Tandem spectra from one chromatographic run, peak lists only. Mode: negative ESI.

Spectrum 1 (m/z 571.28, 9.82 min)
**high** 126.90

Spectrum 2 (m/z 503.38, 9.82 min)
**high** 126.91 / 389.34
**mid** 192.03 / 223.03 / 333.32 / 390.34

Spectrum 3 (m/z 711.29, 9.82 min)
**high** 126.90 / 711.29
**mid** 443.16 / 444.16

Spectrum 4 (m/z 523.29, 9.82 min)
**high** 177.94 / 180.84 / 389.25 / 419.35

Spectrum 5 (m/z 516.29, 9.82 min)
**high** 101.06 / 126.90

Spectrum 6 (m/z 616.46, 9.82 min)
**high** 126.90 / 616.46
**mid** 363.19 / 531.37 / 601.45 / 614.48
**low** 284.27 / 601.43 / 602.45 / 616.43

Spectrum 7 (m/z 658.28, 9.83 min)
**high** 126.91
**mid** 170.84 / 214.84 / 225.01 / 283.26 / 312.29 / 449.21

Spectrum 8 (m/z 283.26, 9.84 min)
**high** 283.26
**low** 282.25 / 283.24

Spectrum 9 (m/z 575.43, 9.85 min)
**high** 241.22 / 575.43
**mid** 242.22 / 333.21
**low** 126.90 / 334.21

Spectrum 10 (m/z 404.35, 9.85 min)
**high** 150.83

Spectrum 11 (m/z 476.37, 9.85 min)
**high** 126.91 / 184.07 / 474.39

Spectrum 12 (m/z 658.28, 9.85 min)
**high** 126.91 / 283.26
**mid** 269.25 / 283.25 / 284.26 / 284.27 / 285.27 / 312.29
**low** 284.28

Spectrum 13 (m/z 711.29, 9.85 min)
**high** 126.90 / 711.28
**mid** 255.23 / 283.26 / 312.29 / 443.17 / 711.22

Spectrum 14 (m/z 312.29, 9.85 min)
**high** 221.07

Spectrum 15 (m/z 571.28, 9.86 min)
**high** 126.90

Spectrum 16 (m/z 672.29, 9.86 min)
**high** 283.26
**mid** 284.26 / 284.27
**low** 126.91 / 282.28 / 285.26 / 285.27 / 448.24 / 473.29 / 488.26

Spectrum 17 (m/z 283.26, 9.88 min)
**high** 283.26

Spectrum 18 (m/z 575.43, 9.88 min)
**high** 241.22 / 575.43
**mid** 126.91 / 242.22 / 333.21
**low** 227.20

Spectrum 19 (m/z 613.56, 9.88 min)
**high** 283.26
**mid** 284.27

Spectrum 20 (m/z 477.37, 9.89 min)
**high** 137.06 / 151.08 / 155.07 / 209.08 / 377.35 / 419.35

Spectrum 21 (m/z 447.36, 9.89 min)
**high** 283.26 / 284.27
**mid** 363.18 / 433.26 / 433.27

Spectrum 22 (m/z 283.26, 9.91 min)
**high** 283.26
**low** 265.25

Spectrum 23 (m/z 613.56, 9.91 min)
**high** 283.26
**mid** 284.27

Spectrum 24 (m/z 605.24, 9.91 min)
**high** 126.91
**low** 187.88

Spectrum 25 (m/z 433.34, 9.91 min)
**high** 284.26 / 285.04 / 339.32

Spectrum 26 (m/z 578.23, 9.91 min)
**high** 126.90 / 576.44
**mid** 134.90 / 148.51 / 241.21 / 242.22 / 243.22 / 283.26 / 333.21
**low** 228.20 / 295.27 / 350.22 / 578.44

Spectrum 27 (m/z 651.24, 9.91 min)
**high** 126.90
**mid** 187.88

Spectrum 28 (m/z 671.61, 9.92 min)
**high** 283.26
**mid** 284.26 / 284.27
**low** 126.90 / 282.28

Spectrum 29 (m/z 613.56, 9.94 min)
**high** 283.26
**mid** 284.27

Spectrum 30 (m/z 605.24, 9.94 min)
**high** 126.91
**low** 187.88 / 283.26

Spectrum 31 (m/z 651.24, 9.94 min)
**high** 126.91
**mid** 187.88
**low** 189.87

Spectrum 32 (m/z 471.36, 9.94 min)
**high** 126.91

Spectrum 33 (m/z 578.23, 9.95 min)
**high** 126.90 / 241.21 / 576.44
**mid** 132.90 / 134.90 / 242.21 / 242.22 / 334.21 / 533.35

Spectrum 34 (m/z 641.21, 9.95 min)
**high** 126.91
**mid** 283.26
**low** 196.84 / 284.27 / 309.28 / 641.57

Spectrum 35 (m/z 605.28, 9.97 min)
**high** 126.91

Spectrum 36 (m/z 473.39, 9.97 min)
**high** 473.38
**mid** 219.09

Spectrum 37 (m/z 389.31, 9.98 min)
**high** 329.29 / 330.29 / 333.32

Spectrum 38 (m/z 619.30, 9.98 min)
**high** 126.90
**low** 363.19 / 364.19 / 531.37 / 601.45

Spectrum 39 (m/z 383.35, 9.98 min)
**high** 383.35
**mid** 355.33

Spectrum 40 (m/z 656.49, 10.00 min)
**high** 126.90 / 656.49
**mid** 281.25 / 283.26 / 374.24
**low** 189.87 / 284.27 / 312.29 / 368.26 / 616.25

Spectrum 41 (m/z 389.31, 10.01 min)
**high** 329.29
**mid** 279.27 / 330.29

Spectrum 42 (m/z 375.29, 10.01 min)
**high** 309.28

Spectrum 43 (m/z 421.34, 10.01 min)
**high** 126.91

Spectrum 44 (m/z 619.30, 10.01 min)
**high** 126.90
**mid** 363.18 / 533.37 / 601.45 / 602.45 / 617.48
**low** 187.88 / 364.19 / 365.19 / 531.37 / 532.37 / 603.45 / 619.42

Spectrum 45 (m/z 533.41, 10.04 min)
**high** 473.38
**mid** 474.39
**low** 475.39

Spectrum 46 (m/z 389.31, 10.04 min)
**high** 329.29

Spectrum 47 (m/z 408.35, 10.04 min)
**high** 112.98 / 309.28 / 389.25

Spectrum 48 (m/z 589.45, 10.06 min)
**high** 241.22 / 589.45
**mid** 126.90 / 242.22 / 255.23 / 283.26 / 333.21 / 347.23
**low** 116.93 / 125.04 / 250.75 / 256.24 / 284.26 / 312.05 / 348.23 / 533.35 / 544.43

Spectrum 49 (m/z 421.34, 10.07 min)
**high** 255.23 / 328.22 / 403.30

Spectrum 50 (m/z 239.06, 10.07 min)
**high** 221.07 / 223.03

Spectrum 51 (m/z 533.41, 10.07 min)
**high** 473.39
**mid** 474.39
**low** 126.90 / 475.37 / 475.39 / 533.35

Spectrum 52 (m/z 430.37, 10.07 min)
**high** 365.16 / 365.18

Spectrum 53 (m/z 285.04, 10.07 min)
**high** 221.07 / 285.05 / 285.27
**mid** 283.27 / 285.27

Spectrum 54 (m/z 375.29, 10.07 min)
**high** 374.14

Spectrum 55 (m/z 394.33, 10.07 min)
**high** 317.19

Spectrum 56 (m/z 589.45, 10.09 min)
**high** 241.22 / 255.23 / 589.45
**mid** 116.93 / 126.91 / 283.27 / 333.21 / 347.22 / 533.34 / 589.41
**low** 112.99 / 118.93 / 126.90 / 242.22 / 256.24 / 505.48

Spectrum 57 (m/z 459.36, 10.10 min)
**high** 443.34

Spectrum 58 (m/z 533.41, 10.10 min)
**high** 473.39
**mid** 474.39 / 475.39

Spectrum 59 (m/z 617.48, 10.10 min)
**high** 126.90 / 283.27 / 284.27 / 363.18 / 531.37 / 532.37 / 601.45 / 602.45 / 617.48
**mid** 255.24 / 281.25 / 285.27 / 309.28 / 364.19 / 533.37 / 603.45 / 617.45 / 617.46

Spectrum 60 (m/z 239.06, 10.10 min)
**high** 221.07 / 223.03 / 224.03
**mid** 205.03

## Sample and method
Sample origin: Asparagopsis taxiformis
Instrument: Bruker timsTOF
Preparation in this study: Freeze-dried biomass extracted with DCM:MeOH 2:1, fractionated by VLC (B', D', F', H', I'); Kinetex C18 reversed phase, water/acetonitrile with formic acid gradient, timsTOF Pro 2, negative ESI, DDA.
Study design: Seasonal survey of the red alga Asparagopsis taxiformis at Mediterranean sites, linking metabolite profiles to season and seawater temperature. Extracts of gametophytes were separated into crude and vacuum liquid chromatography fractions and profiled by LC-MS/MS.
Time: Summer
Sampling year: 2023
Material: gametophyte thalli
Sample: site: Shikmona
Study: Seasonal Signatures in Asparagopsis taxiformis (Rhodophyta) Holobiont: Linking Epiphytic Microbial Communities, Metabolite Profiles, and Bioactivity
